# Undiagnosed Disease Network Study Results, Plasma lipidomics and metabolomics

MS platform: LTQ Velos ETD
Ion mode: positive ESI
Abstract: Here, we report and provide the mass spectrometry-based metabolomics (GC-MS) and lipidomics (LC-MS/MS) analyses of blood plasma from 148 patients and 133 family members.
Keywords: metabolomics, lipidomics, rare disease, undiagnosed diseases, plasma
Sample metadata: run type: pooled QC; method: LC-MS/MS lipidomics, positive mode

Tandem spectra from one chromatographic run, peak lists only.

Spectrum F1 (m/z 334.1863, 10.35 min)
    317.230, 999
    316.294, 668
    101.134, 410
    299.231, 339
    171.126, 312
    97.110, 250
    99.132, 246
    169.138, 211
    113.070, 201
    111.049, 195
    157.121, 178
    115.041, 171
    109.131, 157
    141.176, 152
    276.279, 143
    183.020, 133
    274.207, 128
    241.182, 123

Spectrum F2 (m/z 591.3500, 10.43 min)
    573.501, 999
    574.446, 326
    531.391, 217
    533.190, 166
    461.268, 147
    503.427, 106
    556.325, 94
    515.313, 78
    582.734, 70
    491.315, 68
    403.312, 68
    572.491, 67
    547.492, 67
    517.373, 65
    555.508, 64
    347.288, 62
    331.253, 52
    417.333, 51

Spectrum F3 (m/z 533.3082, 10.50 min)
    515.471, 999
    497.470, 388
    524.952, 226
    516.316, 166
    473.279, 153
    403.188, 108
    475.264, 107
    487.390, 68
    514.561, 67
    498.313, 65
    445.320, 65
    459.271, 49
    419.327, 47
    277.334, 47
    265.251, 45
    255.234, 45
    489.555, 43
    417.455, 40

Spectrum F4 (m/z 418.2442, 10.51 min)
    401.358, 999
    402.314, 344
    363.196, 191
    373.278, 126
    359.133, 115
    383.285, 111
    361.215, 80
    275.252, 77
    331.359, 73
    305.292, 61
    127.149, 58
    375.151, 56
    277.260, 56
    400.423, 56
    321.266, 52
    293.169, 52
    123.063, 52
    391.209, 48

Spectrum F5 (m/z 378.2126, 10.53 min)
    378.211, 999
    360.167, 513
    361.224, 476
    97.066, 274
    157.045, 224
    99.034, 215
    115.091, 200
    318.280, 160
    111.147, 160
    113.071, 156
    165.182, 136
    123.099, 133
    343.224, 123
    141.098, 103
    114.137, 96
    101.048, 95
    248.245, 93
    95.102, 78

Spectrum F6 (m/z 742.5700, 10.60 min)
    725.614, 999
    311.309, 462
    724.947, 101
    443.316, 30

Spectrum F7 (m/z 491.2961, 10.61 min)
    474.342, 999
    475.212, 537
    362.273, 250
    457.246, 236
    432.403, 234
    473.428, 203
    123.014, 145
    483.941, 134
    157.074, 125
    434.271, 117
    456.478, 77
    113.147, 74
    431.257, 67
    433.335, 67
    141.102, 58
    403.313, 56
    417.245, 56
    111.052, 53

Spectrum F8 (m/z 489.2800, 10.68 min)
    471.261, 999
    472.305, 439
    480.805, 408
    429.250, 219
    431.372, 101
    443.399, 87
    401.101, 83
    454.281, 72
    359.198, 69
    483.480, 66
    453.397, 66
    427.354, 59
    412.095, 59
    255.037, 58
    461.352, 57
    444.844, 54
    377.113, 49
    430.293, 49

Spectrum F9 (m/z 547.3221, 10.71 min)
    529.553, 999
    528.673, 411
    530.451, 363
    487.331, 172
    417.201, 157
    489.204, 135
    511.290, 113
    503.313, 73
    538.713, 68
    459.341, 67
    512.437, 62
    449.272, 47
    401.393, 45
    517.298, 40
    536.388, 39
    485.546, 37
    433.273, 37
    375.363, 34

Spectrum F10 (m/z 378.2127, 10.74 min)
    360.376, 999
    361.268, 783
    99.061, 552
    97.081, 532
    157.133, 515
    101.124, 469
    248.200, 364
    111.114, 338
    141.036, 318
    113.142, 312
    343.284, 247
    231.289, 236
    318.275, 223
    109.143, 201
    320.179, 182
    165.116, 151
    83.115, 141
    131.143, 128

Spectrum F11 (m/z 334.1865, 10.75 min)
    317.200, 999
    316.204, 510
    101.130, 260
    115.144, 243
    171.009, 220
    169.114, 205
    167.057, 195
    299.332, 183
    113.030, 141
    97.117, 130
    274.331, 109
    276.176, 107
    149.020, 98
    109.136, 87
    215.113, 87
    157.109, 79
    125.137, 74
    131.173, 72

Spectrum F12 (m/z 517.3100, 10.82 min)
    499.321, 999
    500.333, 318
    457.239, 224
    459.306, 147
    387.239, 144
    481.318, 105
    472.897, 98
    429.246, 89
    327.253, 87
    482.352, 81
    329.217, 78
    255.130, 71
    269.211, 62
    508.878, 61
    311.205, 56
    471.321, 54
    331.309, 51
    489.541, 51

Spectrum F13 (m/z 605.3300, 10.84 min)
    587.492, 999
    475.321, 455
    586.599, 300
    545.406, 284
    588.497, 264
    570.457, 222
    547.387, 208
    517.391, 157
    561.315, 145
    417.292, 137
    569.537, 117
    529.345, 114
    531.396, 110
    544.747, 109
    507.203, 91
    245.256, 88
    543.480, 85
    419.308, 84

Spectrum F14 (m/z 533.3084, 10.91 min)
    515.376, 999
    497.459, 333
    524.825, 233
    473.228, 143
    516.314, 121
    403.284, 99
    475.201, 95
    498.229, 54
    489.424, 50
    445.392, 48
    527.449, 48
    474.046, 47
    487.324, 45
    431.506, 37
    419.312, 37
    329.268, 36
    347.277, 34
    421.434, 34

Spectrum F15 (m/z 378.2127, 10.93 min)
    361.183, 999
    360.198, 871
    99.063, 673
    156.995, 465
    123.124, 389
    248.131, 380
    113.076, 346
    115.075, 337
    141.104, 242
    101.081, 228
    111.096, 210
    343.273, 171
    139.000, 168
    114.048, 153
    169.215, 131
    142.133, 124
    318.237, 122
    320.206, 102

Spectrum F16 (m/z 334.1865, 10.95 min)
    317.222, 999
    316.238, 839
    97.065, 386
    299.208, 322
    109.084, 307
    115.106, 289
    101.125, 278
    171.170, 270
    169.048, 268
    149.110, 247
    99.120, 217
    274.132, 168
    167.126, 153
    157.069, 151
    204.240, 144
    215.172, 132
    111.121, 123
    229.191, 119

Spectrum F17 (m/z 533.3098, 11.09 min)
    515.451, 999
    497.464, 317
    524.785, 258
    516.383, 202
    514.626, 189
    473.258, 168
    475.211, 147
    403.251, 119
    487.441, 88
    445.343, 79
    498.397, 69
    489.313, 61
    474.007, 54
    525.415, 51
    419.325, 48
    433.395, 40
    457.334, 39
    459.162, 39

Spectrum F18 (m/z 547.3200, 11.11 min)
    529.439, 999
    530.333, 363
    528.505, 214
    487.276, 212
    417.202, 181
    511.186, 132
    512.249, 105
    459.210, 101
    538.617, 95
    489.479, 89
    433.388, 73
    503.321, 58
    488.730, 53
    485.396, 52
    403.328, 43
    341.206, 43
    389.192, 41
    415.172, 40

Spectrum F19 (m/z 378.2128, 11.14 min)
    361.176, 999
    360.132, 896
    99.020, 534
    157.111, 525
    248.150, 461
    115.143, 417
    122.972, 321
    97.066, 313
    113.010, 309
    141.086, 254
    343.178, 223
    319.266, 190
    231.037, 169
    137.060, 161
    114.090, 151
    101.016, 130
    318.366, 122
    335.837, 122

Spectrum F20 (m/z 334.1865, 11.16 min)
    317.264, 999
    316.286, 716
    115.048, 308
    169.160, 269
    113.150, 249
    299.171, 195
    171.203, 166
    99.112, 151
    101.131, 145
    274.271, 116
    167.133, 110
    157.078, 96
    204.262, 90
    243.247, 89
    292.158, 83
    257.236, 79
    141.086, 77
    276.292, 76

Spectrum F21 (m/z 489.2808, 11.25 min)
    471.390, 999
    472.330, 404
    480.877, 377
    429.254, 198
    401.132, 157
    470.450, 147
    431.335, 136
    377.210, 133
    359.310, 130
    445.444, 109
    454.267, 103
    453.410, 100
    443.389, 90
    317.229, 81
    433.349, 67
    299.172, 63
    415.258, 62
    123.081, 57

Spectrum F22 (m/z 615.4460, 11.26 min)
    615.445, 999
    123.042, 5

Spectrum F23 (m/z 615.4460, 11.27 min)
    597.495, 999
    598.435, 449
    485.327, 282
    596.829, 253
    555.346, 226
    557.336, 220
    527.169, 164
    295.158, 150
    483.144, 139
    606.362, 134

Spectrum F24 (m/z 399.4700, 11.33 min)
    199.073, 999
    299.163, 297
    143.011, 145
    101.096, 119
    123.042, 92
    267.120, 83
    98.984, 65
    181.084, 56
    209.079, 54
    381.315, 52
    195.100, 47
    311.148, 46
    183.063, 43
    243.100, 37
    137.057, 36
    295.152, 36
    125.000, 35
    225.088, 34

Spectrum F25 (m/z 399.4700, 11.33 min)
    299.124, 999
    199.047, 148
    358.426, 120
    381.215, 109
    311.184, 80
    353.342, 33
    267.120, 31
    339.199, 30
    255.128, 27
    269.083, 25

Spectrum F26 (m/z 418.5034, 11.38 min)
    401.262, 999
    376.402, 359
    400.389, 320
    377.434, 313
    383.266, 224
    360.802, 116
    180.166, 105
    157.148, 92
    99.130, 91
    373.352, 90
    386.335, 80
    341.215, 80
    355.318, 67
    97.119, 67
    375.275, 58
    127.149, 57
    123.123, 51
    331.222, 49

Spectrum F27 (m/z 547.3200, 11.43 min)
    529.482, 999
    530.370, 297
    528.610, 257
    487.325, 230
    417.330, 166
    512.302, 113
    489.311, 102
    511.430, 94
    459.339, 85
    503.455, 67
    403.373, 66
    471.383, 60
    488.479, 58
    433.388, 56
    501.385, 55
    473.344, 55
    415.272, 50
    295.211, 47

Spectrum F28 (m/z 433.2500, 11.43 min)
    313.300, 999
    98.984, 994
    99.044, 590
    123.080, 575
    415.355, 568
    113.059, 523
    123.043, 509
    312.298, 459
    373.177, 443
    360.137, 397
    154.122, 389
    133.087, 382
    97.065, 357
    389.253, 357
    94.038, 334
    123.901, 326
    311.298, 325
    140.042, 319

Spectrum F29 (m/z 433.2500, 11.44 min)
    415.297, 999
    416.251, 920
    373.177, 197
    375.299, 105
    397.349, 97
    387.191, 92
    319.244, 81
    345.323, 79
    398.313, 66
    333.267, 62
    389.306, 61
    351.179, 60
    303.331, 60
    313.372, 57
    249.183, 56
    359.329, 56
    321.117, 52
    374.000, 52

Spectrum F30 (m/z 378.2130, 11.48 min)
    360.308, 999
    361.261, 993
    99.083, 802
    157.054, 633
    113.062, 610
    115.154, 466
    141.177, 451
    248.206, 421
    343.253, 412
    111.153, 411
    123.130, 260
    336.180, 256
    318.350, 253
    137.133, 248
    109.135, 234
    342.346, 210
    290.274, 203
    301.020, 163

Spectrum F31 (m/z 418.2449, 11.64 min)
    360.840, 999
    335.832, 32
    359.827, 23
    123.081, 21
    109.101, 21

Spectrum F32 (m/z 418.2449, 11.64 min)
    401.269, 999
    402.219, 356
    360.894, 224
    363.192, 211
    359.213, 192
    383.145, 149
    331.339, 117
    345.244, 104
    410.866, 80
    319.159, 76
    313.366, 73
    195.150, 70
    391.298, 66
    400.316, 66
    373.243, 64
    384.243, 63
    293.118, 62
    375.163, 62

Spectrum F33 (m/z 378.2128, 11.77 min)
    360.174, 999
    361.189, 619
    99.061, 434
    248.096, 428
    113.137, 306
    123.077, 297
    97.095, 293
    115.118, 283
    141.064, 277
    157.130, 244
    318.160, 211
    101.099, 198
    231.157, 155
    159.120, 108
    109.088, 107
    171.183, 100
    155.150, 99
    342.269, 93

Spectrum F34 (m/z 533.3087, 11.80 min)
    515.475, 999
    524.876, 384
    473.425, 205
    516.321, 203
    497.465, 179
    403.319, 133
    475.299, 127
    514.495, 125
    498.349, 105
    445.349, 94
    489.245, 72
    255.111, 72
    487.217, 72
    417.488, 60
    459.357, 59
    405.348, 58
    343.212, 56
    435.436, 52

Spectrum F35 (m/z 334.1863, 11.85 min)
    317.186, 999
    316.302, 739
    171.160, 392
    169.125, 353
    115.076, 313
    148.986, 280
    299.296, 278
    99.134, 257
    101.080, 250
    113.131, 233
    288.338, 194
    123.127, 169
    157.148, 169
    204.089, 168
    141.112, 162
    276.134, 150
    215.164, 147
    167.127, 145

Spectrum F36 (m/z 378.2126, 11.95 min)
    360.159, 999
    361.180, 532
    99.084, 377
    97.049, 285
    248.175, 269
    123.086, 260
    115.013, 200
    141.152, 196
    111.111, 171
    113.113, 147
    343.220, 137
    156.956, 132
    318.306, 120
    101.084, 118
    231.122, 112
    363.359, 104
    320.226, 85
    159.072, 81

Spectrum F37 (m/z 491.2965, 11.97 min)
    473.421, 999
    474.288, 253
    431.238, 200
    472.715, 189
    455.391, 187
    403.260, 173
    433.309, 138
    482.802, 110
    361.120, 92
    417.325, 91
    456.346, 87
    445.447, 81
    391.357, 75
    447.400, 68
    377.233, 68
    319.222, 67
    372.988, 53
    305.320, 46

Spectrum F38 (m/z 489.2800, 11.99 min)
    471.321, 999
    377.152, 600
    480.804, 472
    317.143, 442
    472.302, 335
    429.239, 169
    453.449, 148
    401.189, 103
    431.230, 93
    359.290, 92
    335.223, 80
    445.312, 75
    454.329, 71
    283.086, 69
    254.998, 58
    443.431, 49
    341.255, 47
    357.204, 47

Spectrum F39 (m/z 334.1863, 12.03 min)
    317.242, 999
    316.324, 505
    171.065, 254
    115.120, 208
    97.102, 203
    101.090, 183
    299.213, 143
    113.115, 110
    149.119, 103
    157.116, 103
    111.097, 103
    130.941, 87
    274.284, 86
    288.324, 77
    215.276, 74
    139.124, 68
    123.048, 67
    298.354, 66

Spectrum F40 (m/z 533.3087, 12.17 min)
    515.368, 999
    524.920, 456
    516.290, 265
    497.421, 224
    473.246, 206
    403.285, 186
    475.190, 170
    445.358, 98
    457.328, 95
    498.340, 88
    487.301, 73
    417.194, 63
    474.151, 62
    343.234, 61
    489.308, 60
    419.387, 59
    521.942, 57
    389.247, 52

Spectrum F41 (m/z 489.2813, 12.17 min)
    335.117, 999
    317.106, 955
    204.981, 424
    222.992, 338
    291.128, 133
    123.080, 127
    123.042, 127
    133.086, 110
    109.100, 82
    395.696, 82
    487.374, 76
    353.128, 75
    377.123, 70
    121.100, 68
    360.822, 65
    251.920, 65
    181.084, 64
    283.093, 63

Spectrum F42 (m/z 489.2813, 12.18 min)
    471.405, 999
    377.129, 498
    480.842, 455
    472.339, 364
    317.131, 341
    470.714, 142
    429.271, 117
    453.425, 104
    401.253, 102
    431.236, 96
    443.497, 92
    454.360, 86
    335.164, 77
    357.293, 75
    413.366, 56
    359.315, 50
    265.124, 47
    433.165, 46

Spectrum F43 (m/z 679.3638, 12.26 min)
    661.404, 999
    493.330, 395
    623.942, 365
    670.153, 326
    644.473, 255
    635.115, 235
    519.085, 226
    505.533, 191
    401.179, 186
    563.282, 178
    249.145, 175
    619.454, 172
    662.572, 170
    549.399, 162
    267.143, 153
    259.263, 151
    491.328, 149
    419.273, 144

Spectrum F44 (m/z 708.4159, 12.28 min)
    621.367, 999
    690.496, 371
    691.571, 309
    650.411, 166
    673.569, 150
    634.482, 95
    407.182, 85
    622.370, 75
    451.197, 70
    265.322, 68
    620.350, 68
    623.574, 65
    615.489, 64
    289.234, 62
    486.366, 59
    632.482, 57
    604.562, 54
    463.262, 53

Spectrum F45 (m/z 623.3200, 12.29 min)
    623.317, 999
    434.158, 479
    433.155, 303
    435.160, 121
    147.117, 59
    244.998, 54
    377.092, 49
    378.096, 48
    148.121, 28
    295.110, 26
    296.113, 25
    321.029, 23
    566.253, 21
    189.164, 20
    239.047, 19
    223.052, 17
    190.168, 16
    510.190, 16

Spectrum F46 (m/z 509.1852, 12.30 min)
    453.125, 999
    223.045, 110
    279.130, 86
    397.079, 44

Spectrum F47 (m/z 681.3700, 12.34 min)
    622.347, 999
    621.381, 390
    262.308, 140
    663.440, 121
    639.367, 104
    551.430, 104
    623.406, 103
    501.577, 76
    662.709, 66
    500.603, 63
    625.306, 60
    479.393, 57
    507.316, 57
    605.637, 52
    607.651, 51
    518.442, 48
    321.168, 47
    477.413, 47

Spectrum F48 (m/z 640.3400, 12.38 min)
    623.380, 999
    584.309, 206
    622.391, 149
    434.190, 107
    433.179, 71
    583.319, 58
    388.151, 45
    283.330, 43
    580.352, 41
    605.445, 40
    510.249, 34
    629.524, 29
    387.076, 28
    598.997, 28
    631.583, 28
    341.350, 28
    379.374, 27
    367.163, 23

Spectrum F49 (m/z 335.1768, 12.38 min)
    279.120, 999
    243.190, 475
    271.188, 301
    317.323, 257
    223.063, 227
    277.161, 174
    281.141, 101
    213.268, 79
    215.155, 66
    205.201, 60
    305.304, 40
    269.254, 35
    253.286, 34
    275.151, 32
    318.305, 29
    299.356, 26
    249.142, 24
    193.039, 22

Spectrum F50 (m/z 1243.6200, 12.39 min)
    622.349, 999
    621.366, 634
    623.334, 513
    510.256, 26
    867.876, 25
    566.278, 23

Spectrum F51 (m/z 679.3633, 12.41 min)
    662.587, 999
    204.208, 508
    632.537, 452
    477.337, 439
    647.447, 428
    419.032, 393
    619.386, 391
    661.807, 385
    335.218, 369
    581.298, 349
    576.372, 343
    221.272, 343
    549.408, 321
    605.612, 315
    270.274, 310
    279.263, 296
    359.376, 290
    423.189, 278

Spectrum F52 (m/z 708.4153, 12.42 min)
    621.388, 999
    691.569, 700
    672.256, 577
    689.551, 537
    650.567, 524
    578.427, 512
    388.233, 418
    648.491, 405
    644.623, 350
    285.988, 325
    319.997, 297
    442.518, 297
    573.520, 294
    690.590, 288
    673.633, 273
    665.147, 255
    579.337, 244
    155.032, 236

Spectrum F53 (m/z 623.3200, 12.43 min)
    623.317, 999
    434.158, 378
    433.155, 243
    435.160, 119
    147.117, 50
    377.092, 44
    378.097, 41
    244.998, 40
    148.121, 25
    566.252, 23
    189.164, 21
    296.113, 19
    510.190, 19
    295.110, 19
    321.027, 17
    246.001, 13
    322.034, 13
    279.116, 12

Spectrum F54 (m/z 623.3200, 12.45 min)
    567.239, 999
    566.262, 330
    511.171, 270
    510.201, 168
    336.184, 94
    272.205, 81
    335.153, 75
    434.135, 74
    337.169, 73
    273.160, 58
    242.178, 55
    271.152, 55
    433.167, 47
    241.200, 45
    565.348, 36
    509.308, 34
    280.091, 32
    279.092, 29

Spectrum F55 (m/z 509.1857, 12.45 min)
    453.110, 999
    509.184, 548
    223.008, 123
    279.066, 77
    397.135, 51

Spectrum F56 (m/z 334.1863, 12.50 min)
    317.123, 999
    316.185, 741
    109.137, 340
    299.061, 274
    115.085, 254
    101.121, 239
    169.089, 218
    157.072, 211
    123.124, 201
    171.112, 198
    215.136, 194
    155.104, 149
    167.184, 146
    164.105, 125
    149.121, 123
    99.132, 111
    141.143, 96
    187.190, 92

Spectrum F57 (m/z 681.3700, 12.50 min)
    262.253, 999
    263.257, 312
    123.042, 154
    250.254, 120
    195.099, 119
    237.109, 110
    223.095, 90
    209.078, 89
    193.084, 83
    171.065, 77
    99.045, 77
    181.084, 76
    267.122, 67
    251.124, 67
    137.058, 65
    186.172, 65
    180.044, 63
    368.100, 62

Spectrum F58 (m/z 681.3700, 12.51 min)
    663.457, 999
    551.357, 534
    500.496, 486
    621.338, 469
    262.255, 449
    501.559, 445
    622.350, 431
    672.848, 400
    593.360, 348
    623.432, 265
    664.417, 245
    437.293, 241
    519.527, 232
    518.533, 204
    535.380, 182
    477.154, 177
    479.391, 175
    421.258, 175

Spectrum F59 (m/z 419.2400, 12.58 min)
    401.279, 999
    402.184, 350
    359.188, 156
    275.168, 143
    363.089, 139
    383.277, 119
    127.147, 103
    361.242, 96
    375.210, 87
    373.225, 75
    123.012, 74
    384.167, 73
    391.206, 64
    345.177, 63
    331.369, 61
    319.242, 58
    377.018, 53
    291.144, 52

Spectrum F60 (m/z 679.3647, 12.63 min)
    661.371, 999
    662.475, 728
    549.185, 459
    621.412, 313
    619.488, 302
    435.250, 168
    477.241, 148
    623.464, 142
    463.352, 135
    605.524, 134
    644.358, 132
    591.435, 132
    419.203, 121
    505.401, 116
    309.239, 115
    647.454, 112
    491.299, 111
    493.209, 107
